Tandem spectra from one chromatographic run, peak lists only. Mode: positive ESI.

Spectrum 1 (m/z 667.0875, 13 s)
Tall (over 25%): 622.028
Medium (5 to 25%): 623.032, 540.003
Short (up to 5%): 624.034

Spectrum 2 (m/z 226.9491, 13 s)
Tall (over 25%): 110.073, 156.076
Medium (5 to 25%): 122.072, 164.081, 95.063, 111.075
Short (up to 5%): 181.107, 93.047, 83.065, 210.086, 152.081, 146.070

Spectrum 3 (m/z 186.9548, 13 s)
Tall (over 25%): 110.073
Medium (5 to 25%): 156.076, 95.063, 83.064, 93.048, 111.076, 136.051, 84.085, 82.057
Short (up to 5%): 109.077, 84.048, 81.046, 164.080, 122.070

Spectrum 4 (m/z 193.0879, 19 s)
Tall (over 25%): 109.078, 96.071, 170.091, 124.088, 95.063, 110.073, 126.103
Medium (5 to 25%): 153.065, 97.079, 125.070, 83.064, 84.048, 93.046, 136.060

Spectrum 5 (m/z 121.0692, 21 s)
Tall (over 25%): 80.054, 95.063, 78.038, 96.071
Medium (5 to 25%): 109.078, 96.047, 81.049, 97.076, 107.061
Short (up to 5%): 79.045, 82.056, 68.056, 70.072, 106.030

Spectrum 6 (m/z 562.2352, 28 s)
Tall (over 25%): 276.142, 159.027, 258.132
Medium (5 to 25%): 291.067, 230.137, 294.152, 277.145, 137.046, 248.147, 132.102, 160.029
Short (up to 5%): 259.134, 292.072, 295.156

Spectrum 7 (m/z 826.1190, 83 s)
Tall (over 25%): 622.029, 188.069
Medium (5 to 25%): 623.032, 205.096, 203.051, 189.073
Short (up to 5%): 203.137, 644.013, 206.098

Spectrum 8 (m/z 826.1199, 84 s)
Tall (over 25%): 622.028, 188.069
Medium (5 to 25%): 205.095, 623.029, 203.051
Short (up to 5%): 644.004, 189.070, 624.038, 249.059, 146.061, 540.005, 135.002

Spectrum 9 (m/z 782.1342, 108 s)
Tall (over 25%): 144.081, 622.027
Medium (5 to 25%): 161.107, 159.060, 644.016
Short (up to 5%): 135.002, 145.082, 162.113

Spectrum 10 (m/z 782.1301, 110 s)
Tall (over 25%): 144.081
Medium (5 to 25%): 622.026, 161.106, 145.083
Short (up to 5%): 623.024, 159.064

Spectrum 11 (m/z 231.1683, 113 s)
Tall (over 25%): 72.086
Medium (5 to 25%): 116.072, 86.100, 70.071, 132.102
Short (up to 5%): 136.928, 84.963

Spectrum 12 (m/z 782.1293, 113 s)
Tall (over 25%): 144.081
Medium (5 to 25%): 161.106, 145.084, 622.028
Short (up to 5%): 623.029, 162.112

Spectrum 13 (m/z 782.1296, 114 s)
Tall (over 25%): 144.081
Medium (5 to 25%): 622.031, 161.106, 145.083
Short (up to 5%): 623.026, 143.072

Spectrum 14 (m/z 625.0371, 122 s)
Tall (over 25%): 622.029
Medium (5 to 25%): 623.032, 540.005
Short (up to 5%): 477.989, 558.016, 475.993, 393.969, 455.985

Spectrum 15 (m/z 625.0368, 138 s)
Tall (over 25%): 622.029
Medium (5 to 25%): 623.031, 540.005
Short (up to 5%): 477.988, 558.016, 475.993, 393.969, 455.986

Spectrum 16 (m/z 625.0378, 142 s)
Tall (over 25%): 622.029
Medium (5 to 25%): 623.032, 540.006
Short (up to 5%): 477.988, 558.016, 393.968, 475.994, 455.987

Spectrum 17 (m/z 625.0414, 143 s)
Tall (over 25%): 622.029
Medium (5 to 25%): 623.031, 540.005
Short (up to 5%): 477.988, 558.015, 455.986, 393.969, 475.992

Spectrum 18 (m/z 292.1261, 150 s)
Tall (over 25%): 120.081
Medium (5 to 25%): 84.048, 186.090, 232.093, 166.087, 188.068, 103.055
Short (up to 5%): 107.050, 102.055, 144.081, 87.046, 131.054, 231.108, 278.095

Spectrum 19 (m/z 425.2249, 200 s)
Tall (over 25%): 116.072, 264.116, 188.090, 219.111, 265.120, 341.145, 423.184, 249.120, 70.070, 246.107, 263.088, 189.095, 267.135, 342.175

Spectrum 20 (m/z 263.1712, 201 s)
Tall (over 25%): 129.103, 120.082, 84.085, 116.072, 70.070
Medium (5 to 25%): 226.153, 103.055, 130.106, 197.163, 86.099
Short (up to 5%): 98.977, 209.127, 224.172, 136.932

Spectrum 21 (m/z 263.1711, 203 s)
Tall (over 25%): 129.102, 120.082, 70.070, 116.072, 84.084
Medium (5 to 25%): 226.151, 121.084, 103.057, 130.100, 197.167
Short (up to 5%): 110.977, 109.077, 153.066, 98.978

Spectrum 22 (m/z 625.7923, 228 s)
Tall (over 25%): 623.031, 622.029
Medium (5 to 25%): 624.032, 540.006, 541.006
Short (up to 5%): 477.988, 475.991, 558.018, 393.968, 559.019, 478.993, 413.972, 455.985, 456.989

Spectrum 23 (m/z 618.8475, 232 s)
Tall (over 25%): 540.005, 477.989, 558.015
Medium (5 to 25%): 393.969, 475.992, 455.986, 413.974, 331.952, 415.970, 541.008, 351.957, 289.938, 457.982, 353.953

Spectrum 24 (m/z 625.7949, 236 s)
Tall (over 25%): 623.032, 622.029
Medium (5 to 25%): 624.034, 540.007, 541.008
Short (up to 5%): 477.989, 393.970, 558.014, 413.975, 475.992, 478.989, 559.017, 455.985, 331.951

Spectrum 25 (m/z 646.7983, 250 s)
Tall (over 25%): 535.760, 536.262, 526.755, 616.787, 457.204, 646.797, 617.289, 527.257
Medium (5 to 25%): 565.771, 536.762, 457.706, 566.271, 556.767, 512.241

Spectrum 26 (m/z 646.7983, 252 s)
Tall (over 25%): 535.759, 536.263, 526.755, 616.786, 457.205, 527.255, 646.796
Medium (5 to 25%): 457.703, 617.287, 536.765, 565.771, 527.755, 566.271, 644.009

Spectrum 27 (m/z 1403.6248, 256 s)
Tall (over 25%): 289.214, 593.364, 325.111, 431.314, 163.058, 755.416, 145.048, 594.371
Medium (5 to 25%): 290.214, 451.264, 756.427, 413.300, 326.117, 595.383

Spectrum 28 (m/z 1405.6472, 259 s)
Tall (over 25%): 289.214, 433.330, 595.383, 325.110, 163.059, 145.049
Medium (5 to 25%): 451.271, 757.436, 596.387, 290.219, 758.441, 434.337, 271.204, 415.317

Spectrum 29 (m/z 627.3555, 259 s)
Tall (over 25%): 624.034, 627.356
Medium (5 to 25%): 625.034, 542.014, 623.038
Short (up to 5%): 541.007, 477.990, 560.032, 457.992, 622.030, 135.002, 125.995, 291.937

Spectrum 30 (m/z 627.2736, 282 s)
Tall (over 25%): 624.032
Medium (5 to 25%): 287.051, 625.034, 542.010
Short (up to 5%): 541.007, 623.029, 477.992, 477.003, 290.929, 177.048, 480.002, 135.004, 395.973, 478.982

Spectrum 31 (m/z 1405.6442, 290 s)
Tall (over 25%): 433.330, 595.383, 434.335, 596.386
Medium (5 to 25%): 289.214, 325.110, 757.443, 163.061, 758.448
Short (up to 5%): 435.337, 326.115

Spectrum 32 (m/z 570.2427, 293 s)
Tall (over 25%): 279.037, 261.026, 393.065
Medium (5 to 25%): 219.016, 201.004, 489.248, 483.106, 405.073, 237.024, 133.100, 264.068, 107.087, 321.045, 333.050

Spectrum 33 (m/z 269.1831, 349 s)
Tall (over 25%): 201.052, 135.044, 143.049, 115.055, 171.043
Medium (5 to 25%): 173.058, 202.057, 137.083, 136.048, 159.043
Short (up to 5%): 109.077, 98.065, 174.062, 136.074

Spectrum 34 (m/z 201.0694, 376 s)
Tall (over 25%): 115.055
Medium (5 to 25%): 143.048, 116.058, 131.049, 171.042
Short (up to 5%): 117.070, 89.043, 132.997, 173.057, 172.045, 184.077, 197.997, 127.049

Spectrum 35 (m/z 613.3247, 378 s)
Tall (over 25%): 308.123, 328.185
Medium (5 to 25%): 309.127, 286.139, 329.184
Short (up to 5%): 137.060, 201.050, 310.126

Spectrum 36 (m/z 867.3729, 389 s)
Tall (over 25%): 453.166, 454.169
Medium (5 to 25%): 455.169, 437.193
Short (up to 5%): 605.549, 135.004, 456.162

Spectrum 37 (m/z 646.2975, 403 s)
Tall (over 25%): 334.139
Medium (5 to 25%): 335.143, 643.286, 336.152, 283.017, 644.290, 337.103
Short (up to 5%): 463.222, 464.226, 481.228, 352.148, 265.006, 337.164

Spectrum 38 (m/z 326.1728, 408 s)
Tall (over 25%): 131.049, 98.062, 165.114, 103.056, 161.058, 150.091
Medium (5 to 25%): 132.051, 326.174, 136.932, 154.941, 137.081, 308.295, 221.985, 166.119

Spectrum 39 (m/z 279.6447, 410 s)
Tall (over 25%): 184.073, 125.000, 104.109, 136.932, 154.941, 86.099, 162.946, 180.956
Medium (5 to 25%): 112.992, 118.922, 181.026, 240.097, 198.965, 166.062

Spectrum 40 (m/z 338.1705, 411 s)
Tall (over 25%): 338.172
Medium (5 to 25%): 306.251, 184.070
Short (up to 5%): 181.025, 125.000, 240.098, 192.888

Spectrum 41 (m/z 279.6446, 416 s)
Tall (over 25%): 184.072, 104.109, 125.000, 112.993, 180.957, 136.931
Medium (5 to 25%): 162.946, 198.965, 86.101, 131.002, 154.941, 192.956, 216.976, 228.977

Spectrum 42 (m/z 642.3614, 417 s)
Tall (over 25%): 339.287
Medium (5 to 25%): 340.291, 220.035, 188.090
Short (up to 5%): 268.055, 286.066, 341.293, 304.077, 265.251

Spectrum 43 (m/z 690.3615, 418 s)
Tall (over 25%): 387.288, 388.291
Medium (5 to 25%): 220.035, 188.090, 606.320, 483.248, 687.328, 688.335
Short (up to 5%): 268.054, 567.287, 326.057, 389.289, 206.100, 145.100

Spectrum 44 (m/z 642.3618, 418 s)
Tall (over 25%): 339.287
Medium (5 to 25%): 340.291, 220.035, 188.090
Short (up to 5%): 337.272, 341.293, 268.055, 286.066, 121.102, 265.251

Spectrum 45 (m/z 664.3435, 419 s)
Tall (over 25%): 326.059, 363.287, 290.037, 188.090, 582.318, 339.288, 206.017, 228.083
Medium (5 to 25%): 459.246, 664.341, 308.048, 352.294, 364.291, 564.310

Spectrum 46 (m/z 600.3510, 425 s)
Tall (over 25%): 516.308, 188.090, 122.061, 220.034, 276.061, 517.311, 339.287
Medium (5 to 25%): 152.070, 140.071, 206.100, 170.080, 546.320, 189.094, 518.318

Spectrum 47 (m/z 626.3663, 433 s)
Tall (over 25%): 623.032, 188.090, 542.323, 122.061, 276.061, 220.035, 543.329, 624.034, 152.070
Medium (5 to 25%): 140.070, 206.101, 170.080, 189.093, 541.007

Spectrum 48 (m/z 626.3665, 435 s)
Tall (over 25%): 623.032, 542.324, 188.090, 624.035
Medium (5 to 25%): 122.061, 220.035, 276.061, 543.328, 541.008, 152.070, 140.070, 572.332
Short (up to 5%): 170.080, 544.336

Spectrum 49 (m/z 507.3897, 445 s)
Tall (over 25%): 104.109, 184.072
Medium (5 to 25%): 507.389, 125.000, 241.128, 447.222, 365.304, 170.090, 86.099
Short (up to 5%): 185.074, 105.111, 197.139, 166.061, 167.979

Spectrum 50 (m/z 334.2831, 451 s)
Tall (over 25%): 334.283, 263.246
Medium (5 to 25%): 306.289, 264.250, 224.236
Short (up to 5%): 152.082, 124.089, 81.048, 126.066, 307.295, 110.099, 220.204, 236.235, 225.242

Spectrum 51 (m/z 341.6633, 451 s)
Tall (over 25%): 135.044
Medium (5 to 25%): 112.077, 222.182, 136.047, 86.100
Short (up to 5%): 154.122, 136.931, 168.137, 98.100, 154.943, 239.992, 175.073, 131.049, 149.059

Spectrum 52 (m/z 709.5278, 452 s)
Tall (over 25%): 366.310, 367.313
Medium (5 to 25%): 334.283, 366.202
Short (up to 5%): 335.285, 114.068, 367.204, 368.316

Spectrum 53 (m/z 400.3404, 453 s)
Tall (over 25%): 85.032, 400.342
Medium (5 to 25%): 283.261, 341.266, 144.102, 239.233, 86.034
Short (up to 5%): 123.119, 284.262, 311.288, 86.099, 141.069, 295.193, 109.104

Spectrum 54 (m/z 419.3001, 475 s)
Tall (over 25%): 137.046, 386.315
Medium (5 to 25%): 419.303, 387.323, 138.049, 114.066
Short (up to 5%): 355.209, 365.191, 93.073, 71.055

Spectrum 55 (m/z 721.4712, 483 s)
Tall (over 25%): 721.470
Medium (5 to 25%): 184.072
Short (up to 5%): 688.391, 689.379, 718.459, 419.344, 719.455

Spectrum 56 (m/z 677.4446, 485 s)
Tall (over 25%): 677.446
Medium (5 to 25%): 184.073
Short (up to 5%): 185.076, 644.859, 675.443

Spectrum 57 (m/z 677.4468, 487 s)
Tall (over 25%): 184.072
Medium (5 to 25%): 677.446, 200.953
Short (up to 5%): 109.105

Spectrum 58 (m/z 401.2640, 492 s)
Tall (over 25%): 352.356, 353.358
Medium (5 to 25%): 129.018, 399.303, 284.295, 334.344, 311.295, 354.360, 398.355
Short (up to 5%): 283.261, 335.345, 296.293, 111.009, 312.299

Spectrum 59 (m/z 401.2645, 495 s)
Tall (over 25%): 352.356, 353.358
Medium (5 to 25%): 401.263, 311.294, 296.293, 313.203, 399.305, 283.260
Short (up to 5%): 312.295, 334.338, 331.222, 354.362, 343.211, 278.281

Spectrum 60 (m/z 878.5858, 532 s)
Tall (over 25%): 810.602, 184.072, 811.609, 751.527, 146.981
Medium (5 to 25%): 627.531, 752.526, 812.598, 628.541, 506.356, 504.339, 878.574, 605.554, 185.075

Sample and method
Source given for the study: food metagenome
Acquired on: maXis
Preparation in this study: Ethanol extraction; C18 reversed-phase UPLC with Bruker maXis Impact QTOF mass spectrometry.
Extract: ethanol
Method: C18 RP-UPLC, Bruker maXis Impact QTOF
Material: food
Study: ONR - Human Diet - QTOF
